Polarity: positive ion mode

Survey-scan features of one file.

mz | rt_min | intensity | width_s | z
149.935 | 16.16 | 2.2e1 | 4 | -
569.581 | 16.17 | 7.9e1 | 4 | -
661.645 | 16.17 | 7.3e1 | 7 | -
494.483 | 16.17 | 6.0e1 | 6 | -
542.562 | 16.17 | 5.4e1 | 4 | -
265.969 | 16.17 | 5.1e1 | 8 | -
703.678 | 16.17 | 4.1e1 | 4 | -
591.583 | 16.18 | 8.9e1 | 4 | -
560.517 | 16.18 | 8.4e1 | 3 | -
556.580 | 16.18 | 6.9e1 | 6 | -
651.645 | 16.18 | 6.6e1 | 5 | -
679.683 | 16.18 | 5.4e1 | 7 | -
749.730 | 16.18 | 2.0e1 | 4 | -
605.599 | 16.19 | 9.5e1 | 7 | -
617.578 | 16.19 | 7.0e1 | 4 | -
158.969 | 16.19 | 6.1e1 | 3 | -
523.504 | 16.19 | 5.2e1 | 4 | -
687.670 | 16.19 | 5.2e1 | 6 | -
516.461 | 16.19 | 3.1e1 | 8 | -
546.512 | 16.19 | 9.0e1 | 7 | -
565.553 | 16.19 | 8.8e1 | 7 | -
430.924 | 16.19 | 6.2e1 | 5 | -
718.730 | 16.19 | 5.0e1 | 4 | -
577.529 | 16.20 | 5.6e1 | 4 | -
730.712 | 16.20 | 4.6e1 | 5 | -
571.492 | 16.20 | 2.9e1 | 5 | -
751.772 | 16.20 | 2.0e1 | 5 | -
675.666 | 16.21 | 6.6e1 | 8 | -
734.725 | 16.21 | 5.4e1 | 4 | -
657.602 | 16.21 | 4.6e1 | 6 | -
513.540 | 16.21 | 3.0e1 | 5 | -
136.026 | 16.21 | 2.7e1 | 6 | -
678.685 | 16.22 | 1.0e2 | 12 | -
605.586 | 16.22 | 9.3e1 | 12 | -
666.665 | 16.22 | 8.6e1 | 4 | -
512.528 | 16.22 | 8.3e1 | 2 | -
496.492 | 16.22 | 6.2e1 | 3 | -
139.993 | 16.22 | 6.1e1 | 7 | -
549.514 | 16.22 | 5.9e1 | 4 | -
714.697 | 16.22 | 4.9e1 | 5 | -
103.957 | 16.22 | 3.1e1 | 14 | -
393.306 | 16.22 | 2.5e1 | 6 | -
479.461 | 16.22 | 1.8e1 | 4 | -
384.338 | 16.22 | 1.3e1 | 4 | -
567.581 | 16.23 | 9.5e1 | 5 | -
520.496 | 16.23 | 9.0e1 | 6 | -
701.682 | 16.23 | 5.1e1 | 6 | -
514.537 | 16.23 | 4.5e1 | 7 | -
468.465 | 16.23 | 4.1e1 | 5 | -
598.508 | 16.23 | 3.3e1 | 4 | -
674.669 | 16.24 | 8.8e1 | 8 | -
688.690 | 16.24 | 8.1e1 | 7 | -
525.535 | 16.24 | 5.6e1 | 6 | -
407.344 | 16.24 | 3.5e1 | 5 | -
628.586 | 16.24 | 9.8e1 | 6 | -
338.352 | 16.24 | 5.6e1 | 4 | -
705.679 | 16.24 | 4.8e1 | 5 | -
527.533 | 16.24 | 4.8e1 | 4 | -
454.458 | 16.24 | 2.3e1 | 4 | -
143.962 | 16.25 | 4.6e1 | 5 | -
557.480 | 16.25 | 3.2e1 | 5 | -
581.591 | 16.26 | 1.0e2 | 15 | -
498.509 | 16.26 | 7.0e1 | 5 | -
645.612 | 16.26 | 6.9e1 | 8 | -
675.656 | 16.26 | 6.9e1 | 3 | -
102.085 | 16.26 | 3.6e1 | 4 | -
470.465 | 16.26 | 2.9e1 | 7 | -
111.522 | 16.26 | 2.7e1 | 3 | -
115.095 | 16.26 | 2.2e1 | 5 | -
664.674 | 16.27 | 1.0e2 | 10 | -
677.682 | 16.27 | 6.6e1 | 7 | -
494.474 | 16.27 | 5.5e1 | 8 | -
762.774 | 16.27 | 2.1e1 | 5 | -
406.339 | 16.28 | 9.7e1 | 7 | -
520.492 | 16.28 | 7.0e1 | 3 | -
129.990 | 16.28 | 4.2e1 | 13 | -
551.541 | 16.29 | 7.9e1 | 6 | -
612.543 | 16.29 | 3.9e1 | 6 | -
144.988 | 16.30 | 9.7e1 | 69 | -
522.506 | 16.30 | 9.0e1 | 6 | -
589.555 | 16.30 | 7.4e1 | 5 | -
698.664 | 16.30 | 5.5e1 | 8 | -
712.689 | 16.30 | 3.8e1 | 3 | -
471.350 | 16.30 | 2.1e1 | 6 | -
600.553 | 16.30 | 8.0e1 | 14 | -
546.510 | 16.30 | 7.1e1 | 12 | -
715.696 | 16.30 | 3.4e1 | 6 | -
756.736 | 16.30 | 3.1e1 | 3 | -
619.592 | 16.31 | 9.0e1 | 2 | -
670.631 | 16.31 | 8.9e1 | 6 | -
338.338 | 16.31 | 5.0e1 | 4 | -
726.716 | 16.31 | 4.5e1 | 9 | -
313.246 | 16.31 | 2.0e1 | 4 | -
583.592 | 16.32 | 6.4e1 | 5 | -
677.673 | 16.32 | 6.2e1 | 6 | -
484.482 | 16.33 | 3.9e1 | 5 | -
745.737 | 16.33 | 1.8e1 | 5 | -
369.305 | 16.33 | 1.7e1 | 4 | -
512.525 | 16.34 | 8.7e1 | 10 | -
537.523 | 16.34 | 6.7e1 | 5 | -
579.577 | 16.35 | 9.3e1 | 4 | -
567.562 | 16.35 | 7.9e1 | 6 | -
553.564 | 16.35 | 7.1e1 | 5 | -
184.997 | 16.35 | 3.8e1 | 5 | -
593.585 | 16.35 | 1.0e2 | 4 | -
591.575 | 16.35 | 9.5e1 | 5 | -
672.652 | 16.35 | 9.0e1 | 19 | -
679.635 | 16.35 | 3.9e1 | 4 | -
526.542 | 16.36 | 9.6e1 | 3 | -
623.632 | 16.36 | 9.5e1 | 5 | -
560.522 | 16.36 | 9.0e1 | 9 | -
637.653 | 16.36 | 8.4e1 | 3 | -
617.581 | 16.36 | 7.6e1 | 7 | -
615.566 | 16.36 | 5.2e1 | 4 | -
362.935 | 16.36 | 4.1e1 | 6 | -
565.555 | 16.37 | 1.0e2 | 11 | -
621.618 | 16.37 | 9.4e1 | 4 | -
510.503 | 16.37 | 9.2e1 | 6 | -
635.649 | 16.37 | 8.1e1 | 4 | -
589.554 | 16.37 | 5.6e1 | 4 | -
705.713 | 16.37 | 4.6e1 | 4 | -
492.471 | 16.37 | 4.0e1 | 6 | -
595.614 | 16.38 | 9.1e1 | 5 | -
659.625 | 16.38 | 5.9e1 | 4 | -
645.629 | 16.39 | 6.0e1 | 3 | -
525.527 | 16.39 | 5.8e1 | 5 | -
506.487 | 16.39 | 5.4e1 | 4 | -
521.493 | 16.39 | 5.1e1 | 8 | -
585.518 | 16.39 | 4.0e1 | 4 | -
504.467 | 16.39 | 3.5e1 | 9 | -
688.683 | 16.40 | 7.6e1 | 7 | -
712.680 | 16.40 | 4.3e1 | 8 | -
837.630 | 16.40 | 3.6e1 | 5 | -
557.519 | 16.40 | 2.2e1 | 5 | -
457.332 | 16.40 | 1.7e1 | 6 | -
686.672 | 16.41 | 9.2e1 | 4 | -
702.678 | 16.41 | 7.7e1 | 9 | -
729.698 | 16.41 | 3.3e1 | 7 | -
756.737 | 16.41 | 3.2e1 | 3 | -
141.984 | 16.41 | 3.1e1 | 5 | -
740.685 | 16.41 | 2.9e1 | 5 | -
629.579 | 16.41 | 5.9e1 | 5 | -
671.670 | 16.41 | 4.2e1 | 8 | -
549.527 | 16.42 | 6.4e1 | 6 | -
136.024 | 16.42 | 2.3e1 | 14 | -
660.655 | 16.43 | 9.9e1 | 6 | -
574.540 | 16.43 | 9.4e1 | 12 | -
635.637 | 16.43 | 9.4e1 | 6 | -
522.500 | 16.43 | 9.3e1 | 5 | -
601.547 | 16.43 | 5.9e1 | 7 | -
338.350 | 16.43 | 4.7e1 | 3 | -
634.887 | 16.43 | 2.9e1 | 8 | -
100.511 | 16.43 | 2.2e1 | 6 | -
341.255 | 16.43 | 2.1e1 | 3 | -
591.564 | 16.44 | 8.2e1 | 6 | -
600.539 | 16.44 | 6.6e1 | 3 | -
643.606 | 16.44 | 5.4e1 | 9 | -
570.477 | 16.44 | 4.1e1 | 10 | -
449.371 | 16.44 | 2.7e1 | 6 | -
553.552 | 16.45 | 8.2e1 | 4 | -
675.656 | 16.45 | 5.9e1 | 4 | -
684.640 | 16.45 | 5.8e1 | 4 | -
671.609 | 16.45 | 5.4e1 | 4 | -
771.770 | 16.45 | 1.9e1 | 5 | -
579.571 | 16.46 | 9.5e1 | 3 | -
570.567 | 16.46 | 7.3e1 | 4 | -
520.494 | 16.46 | 6.9e1 | 5 | -
102.093 | 16.46 | 2.6e1 | 2 | -
471.338 | 16.46 | 2.2e1 | 3 | -
685.640 | 16.46 | 6.6e1 | 4 | -
728.728 | 16.46 | 4.1e1 | 6 | -
527.534 | 16.46 | 3.9e1 | 5 | -
541.563 | 16.46 | 3.8e1 | 7 | -
129.993 | 16.46 | 3.5e1 | 18 | -
422.363 | 16.46 | 1.7e1 | 4 | -
705.680 | 16.47 | 5.8e1 | 4 | -
782.697 | 16.47 | 1.6e1 | 6 | -
633.616 | 16.48 | 9.1e1 | 12 | -
651.661 | 16.48 | 8.0e1 | 6 | -
614.564 | 16.48 | 7.8e1 | 6 | -
587.522 | 16.48 | 4.4e1 | 3 | -
469.927 | 16.48 | 3.7e1 | 7 | -
742.744 | 16.48 | 3.2e1 | 6 | -
534.510 | 16.49 | 9.3e1 | 6 | -
700.684 | 16.49 | 5.4e1 | 5 | -
523.499 | 16.49 | 5.0e1 | 5 | -
483.480 | 16.49 | 1.9e1 | 6 | -
780.730 | 16.49 | 1.8e1 | 7 | -
397.329 | 16.50 | 8.2e1 | 9 | -
265.973 | 16.50 | 7.1e1 | 8 | -
586.541 | 16.50 | 6.5e1 | 8 | -
730.731 | 16.50 | 5.2e1 | 9 | -
545.483 | 16.50 | 4.5e1 | 4 | -
610.196 | 16.51 | 8.2e1 | 4 | -
551.535 | 16.51 | 8.0e1 | 14 | -
663.667 | 16.51 | 7.9e1 | 8 | -
611.198 | 16.51 | 5.9e1 | 6 | -
103.959 | 16.51 | 2.9e1 | 30 | -
581.583 | 16.51 | 1.0e2 | 4 | -
621.621 | 16.51 | 9.5e1 | 3 | -
